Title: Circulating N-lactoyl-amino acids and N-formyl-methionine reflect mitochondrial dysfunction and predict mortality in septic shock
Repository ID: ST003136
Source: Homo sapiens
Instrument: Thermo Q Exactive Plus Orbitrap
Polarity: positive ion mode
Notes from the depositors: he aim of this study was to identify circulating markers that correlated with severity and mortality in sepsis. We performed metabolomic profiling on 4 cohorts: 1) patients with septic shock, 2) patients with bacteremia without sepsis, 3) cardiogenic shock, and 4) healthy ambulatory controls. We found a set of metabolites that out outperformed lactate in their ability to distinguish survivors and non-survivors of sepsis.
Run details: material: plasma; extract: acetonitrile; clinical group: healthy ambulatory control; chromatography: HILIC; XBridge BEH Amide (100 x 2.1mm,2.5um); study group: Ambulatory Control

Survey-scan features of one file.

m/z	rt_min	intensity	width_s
124.087	1.40	1.1e8	5
139.074	1.40	6.1e6	5
98.071	1.40	6.1e6	5
88.076	1.43	1.6e6	6
118.123	1.43	1.3e6	6
144.982	1.45	4.3e6	5
180.159	1.45	3.2e6	4
164.136	1.45	2.4e6	4
146.980	1.45	1.9e6	5
585.270	1.46	2.3e6	5
581.239	1.46	1.5e6	6
832.584	1.48	8.5e6	6
818.605	1.48	4.3e6	6
790.574	1.48	3.4e6	6
830.568	1.48	2.2e6	6
149.117	1.48	1.5e6	6
816.590	1.48	1.3e6	5
806.569	1.50	1.3e8	6
834.600	1.50	2.0e7	7
794.605	1.50	1.2e7	6
766.574	1.50	8.9e6	6
792.589	1.50	7.9e6	7
89.728	1.50	3.7e6	7
804.553	1.50	3.2e6	6
820.619	1.50	2.4e6	7
764.558	1.50	1.9e6	6
89.841	1.50	1.9e6	7
820.583	1.50	1.2e6	6
782.569	1.52	1.4e8	7
780.553	1.52	4.2e7	7
810.599	1.52	3.8e7	7
84.283	1.52	1.0e7	4
86.950	1.52	9.3e6	6
89.616	1.52	7.5e6	7
768.589	1.52	7.0e6	7
89.728	1.52	3.5e6	6
796.583	1.52	1.3e6	7
86.837	1.52	1.2e6	6
750.544	1.52	1.2e6	7
84.283	1.54	1.6e7	5
84.395	1.54	7.3e6	4
756.554	1.54	6.8e6	6
87.061	1.54	4.3e6	6
742.574	1.54	3.0e6	8
87.398	1.54	3.0e6	4
84.507	1.54	2.7e6	5
90.064	1.54	2.0e6	7
87.174	1.54	2.0e6	7
87.509	1.54	1.4e6	5
758.570	1.56	2.5e8	7
786.600	1.56	5.4e7	8
84.395	1.56	7.1e6	6
732.553	1.56	3.9e6	7
772.584	1.56	2.6e6	8
744.589	1.56	2.4e6	8
744.553	1.56	1.8e6	7
730.538	1.56	1.4e6	6
84.619	1.56	1.4e6	7
86.726	1.56	1.1e6	5
84.284	1.58	1.6e7	6
86.950	1.58	4.7e6	6
248.974	1.58	2.7e6	5
294.032	1.58	1.4e6	5
746.604	1.58	1.3e6	9
84.395	1.60	5.4e6	6
734.569	1.60	3.2e6	7
195.088	1.60	3.1e6	6
703.574	1.62	2.6e7	5
403.361	1.62	2.0e7	5
701.559	1.62	1.4e7	5
426.357	1.62	9.9e6	5
84.283	1.62	7.5e6	7
400.342	1.62	5.9e6	5
729.590	1.62	5.2e6	5
811.666	1.62	3.7e6	5
675.543	1.62	3.0e6	5
398.326	1.62	2.2e6	4
813.681	1.62	1.7e6	7
731.605	1.62	1.6e6	5
689.559	1.62	1.6e6	4
78.173	1.62	1.6e6	4
757.621	1.62	1.3e6	5
114.091	1.62	1.2e6	5
381.367	1.66	1.9e7	5
370.295	1.68	6.5e6	5
480.345	1.68	5.6e6	5
583.255	1.68	3.4e6	5
299.139	1.68	3.1e6	5
550.386	1.68	1.7e6	6
524.371	1.70	1.3e8	5
568.339	1.70	1.9e7	5
546.355	1.70	5.1e6	5
368.279	1.70	4.2e6	5
570.356	1.70	3.1e6	5
358.295	1.70	1.7e6	5
548.372	1.70	1.2e6	5
522.355	1.72	8.3e7	5
544.339	1.72	3.8e7	6
510.355	1.72	4.3e6	6
184.073	1.72	2.6e6	18
520.340	1.74	1.2e8	6
542.323	1.74	8.1e6	6
508.376	1.74	3.2e6	6
344.279	1.74	2.4e6	5
496.340	1.76	3.5e8	7
991.671	1.76	5.0e6	5
526.292	1.76	2.4e6	6
100.075	1.76	1.5e6	4
554.392	1.78	2.9e6	8
342.264	1.78	2.3e6	7
502.292	1.78	2.2e6	7
100.076	1.80	9.5e6	4
494.324	1.80	6.5e6	6
482.324	1.80	3.6e6	6
482.360	1.80	3.1e6	6
480.309	1.80	1.1e6	6
701.559	1.82	2.1e6	7
478.293	1.82	2.1e6	6
426.358	1.82	1.9e6	7
424.342	1.82	1.1e6	6
403.361	1.84	4.6e6	7
181.072	1.84	3.3e6	8
454.292	1.84	2.1e6	7
468.308	1.84	1.7e6	6
400.342	1.84	1.5e6	7
381.367	1.88	6.5e6	8
370.295	1.88	1.7e6	11
173.071	1.92	1.2e6	20
118.086	1.92	1.1e6	11
123.055	1.96	1.8e7	11
118.086	2.00	1.3e6	13
185.128	2.06	4.1e6	13
510.355	2.14	1.3e6	25
153.066	2.26	2.9e7	16
496.340	2.34	1.4e8	25
520.340	2.34	3.8e7	24
136.039	2.34	2.1e6	10
991.672	2.34	1.9e6	18
494.324	2.36	2.9e6	22
554.392	2.36	2.6e6	11
316.248	2.42	7.6e6	25
518.322	2.42	5.9e6	15
534.295	2.42	1.5e6	10
482.324	2.42	1.5e6	22
482.360	2.42	1.2e6	23
314.232	2.44	4.4e6	22
478.293	2.44	1.2e6	22
121.072	2.59	1.3e6	8
172.040	2.63	1.9e6	9
310.201	2.82	1.1e6	19
291.236	2.84	1.7e7	18
288.217	2.84	6.1e6	18
502.295	2.99	2.3e6	18
583.255	2.99	1.4e6	25
159.028	3.12	7.2e6	5
235.108	3.12	3.6e6	6
175.002	3.12	1.6e6	5
137.046	3.16	3.4e7	6
247.144	3.18	1.1e7	10
250.104	3.18	9.9e6	6
136.048	3.18	2.6e6	4
286.201	3.18	2.3e6	12
188.071	3.18	1.3e6	11
113.035	3.20	5.5e6	6
114.061	3.23	4.6e6	6
136.048	3.23	4.3e6	5
114.106	3.23	1.7e6	5
114.062	3.25	7.2e6	7
332.243	3.25	2.4e6	12
114.107	3.25	2.1e6	5
249.107	3.25	2.0e6	7
100.076	3.25	1.9e6	10
172.119	3.25	1.4e6	10
114.075	3.25	1.3e6	9
114.058	3.25	1.2e6	11
227.125	3.27	1.6e8	8
228.122	3.27	3.7e6	8
114.066	3.29	1.1e9	11
115.069	3.29	5.0e7	11
115.063	3.29	1.3e7	9
166.072	3.31	1.4e6	5
166.072	3.37	2.0e6	5
223.096	3.41	2.5e6	9
181.086	3.41	1.5e6	9
260.186	3.43	2.7e6	10
116.107	3.47	2.0e6	6
181.053	3.56	2.7e6	8
338.150	3.58	2.2e6	8
338.050	3.60	3.3e6	19
340.047	3.60	2.7e6	19
160.076	3.64	1.8e6	5
130.050	3.66	3.8e6	6
336.053	3.66	1.7e6	19
265.118	3.68	3.4e7	5
713.067	3.68	6.0e6	21
711.070	3.68	4.9e6	22
190.098	3.68	3.0e6	5
717.061	3.68	2.5e6	21
709.073	3.68	2.5e6	22
446.053	3.68	2.1e6	19
